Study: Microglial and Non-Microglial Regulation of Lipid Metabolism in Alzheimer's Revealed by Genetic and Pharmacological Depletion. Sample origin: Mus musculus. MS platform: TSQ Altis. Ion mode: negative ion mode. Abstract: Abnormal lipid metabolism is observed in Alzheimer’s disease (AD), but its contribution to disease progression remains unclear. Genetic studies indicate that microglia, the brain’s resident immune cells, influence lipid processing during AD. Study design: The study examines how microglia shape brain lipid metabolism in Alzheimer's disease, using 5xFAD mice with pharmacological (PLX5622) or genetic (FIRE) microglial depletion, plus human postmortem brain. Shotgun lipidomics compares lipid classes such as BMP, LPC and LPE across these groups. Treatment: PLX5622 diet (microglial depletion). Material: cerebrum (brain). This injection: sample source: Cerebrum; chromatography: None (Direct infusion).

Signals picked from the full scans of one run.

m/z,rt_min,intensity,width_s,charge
853.1,0.03,2.4e4,6,-
612.2,0.03,1.2e4,4,-
709.4,0.05,2.9e4,5,-
682.5,0.05,2.0e4,8,-
609.1,0.05,1.9e4,6,-
841.3,0.05,1.8e4,8,-
821.8,0.05,1.4e4,7,-
619.0,0.05,1.3e4,8,-
546.0,0.05,1.2e4,6,-
865.2,0.07,2.7e4,8,-
561.6,0.07,7.0e3,6,-
680.0,0.08,2.2e4,4,-
813.4,0.08,2.2e4,10,1
823.3,0.08,2.1e4,5,-
783.9,0.08,1.6e4,5,-
616.8,0.08,1.6e4,9,-
868.2,0.08,1.5e4,9,-
530.6,0.08,1.1e4,5,-
534.1,0.08,1.0e4,8,-
717.7,0.08,9.5e3,4,-
755.9,0.08,8.3e3,5,-
523.5,0.08,7.5e3,4,-
778.1,0.10,2.5e4,11,-
749.6,0.10,1.9e4,7,-
918.1,0.10,1.7e4,8,-
844.6,0.10,1.7e4,7,-
509.4,0.10,1.4e4,10,-
896.4,0.10,1.3e4,8,-
718.5,0.10,1.0e4,4,-
879.4,0.12,2.7e4,8,-
976.1,0.12,2.3e4,11,-
833.6,0.12,2.2e4,6,-
859.7,0.12,1.8e4,11,-
917.8,0.12,1.8e4,9,-
805.4,0.12,1.7e4,8,-
874.5,0.12,1.7e4,6,-
504.8,0.12,1.7e4,3,-
579.0,0.12,1.6e4,8,-
733.5,0.12,1.5e4,11,-
863.7,0.12,1.4e4,7,-
972.0,0.12,1.4e4,7,-
735.9,0.12,9.2e3,7,-
625.0,0.12,9.2e3,6,-
692.1,0.12,8.3e3,5,-
661.6,0.12,6.0e3,7,-
500.2,0.13,2.9e4,6,-
594.1,0.13,1.9e4,9,-
739.0,0.13,1.8e4,6,-
607.8,0.13,1.0e4,10,-
685.9,0.15,3.5e4,5,-
729.0,0.15,3.5e4,10,-
621.5,0.15,1.9e4,8,-
614.3,0.15,1.8e4,5,-
605.6,0.15,1.0e4,9,-
516.0,0.15,1.0e4,14,-
995.2,0.17,2.5e4,13,-
819.4,0.17,2.4e4,5,-
825.0,0.17,2.3e4,5,1
743.4,0.17,2.3e4,4,-
634.1,0.17,2.1e4,6,-
808.2,0.17,1.7e4,17,-
629.3,0.17,1.6e4,8,-
705.5,0.17,1.5e4,6,-
817.1,0.17,1.4e4,4,-
964.1,0.17,1.4e4,16,-
956.2,0.17,1.3e4,8,-
542.4,0.17,1.0e4,8,-
525.9,0.17,9.6e3,9,-
709.0,0.18,3.2e4,12,-
901.9,0.18,2.4e4,5,-
924.6,0.18,2.3e4,7,-
981.5,0.18,2.0e4,6,-
510.4,0.18,1.9e4,9,1
998.8,0.18,1.9e4,11,-
655.3,0.18,1.8e4,5,-
654.0,0.18,1.6e4,10,-
796.0,0.18,1.6e4,7,-
701.7,0.18,1.6e4,12,-
755.6,0.18,1.4e4,5,-
853.7,0.18,1.2e4,7,-
749.1,0.20,2.9e4,6,-
751.3,0.20,2.5e4,4,-
544.1,0.20,2.2e4,3,-
833.3,0.20,2.2e4,12,-
540.2,0.20,2.1e4,10,-
700.6,0.20,2.0e4,10,-
501.1,0.20,2.0e4,9,-
691.7,0.20,1.9e4,6,-
857.1,0.20,1.8e4,7,-
863.1,0.20,1.8e4,8,-
898.6,0.20,1.8e4,6,-
653.0,0.20,1.8e4,6,-
894.7,0.20,1.7e4,7,-
852.1,0.20,1.7e4,10,-
800.6,0.20,1.7e4,12,-
965.4,0.20,1.5e4,7,-
715.1,0.20,1.4e4,5,-
604.2,0.20,8.5e3,7,-
724.3,0.22,2.4e4,9,-
683.1,0.22,2.3e4,10,-
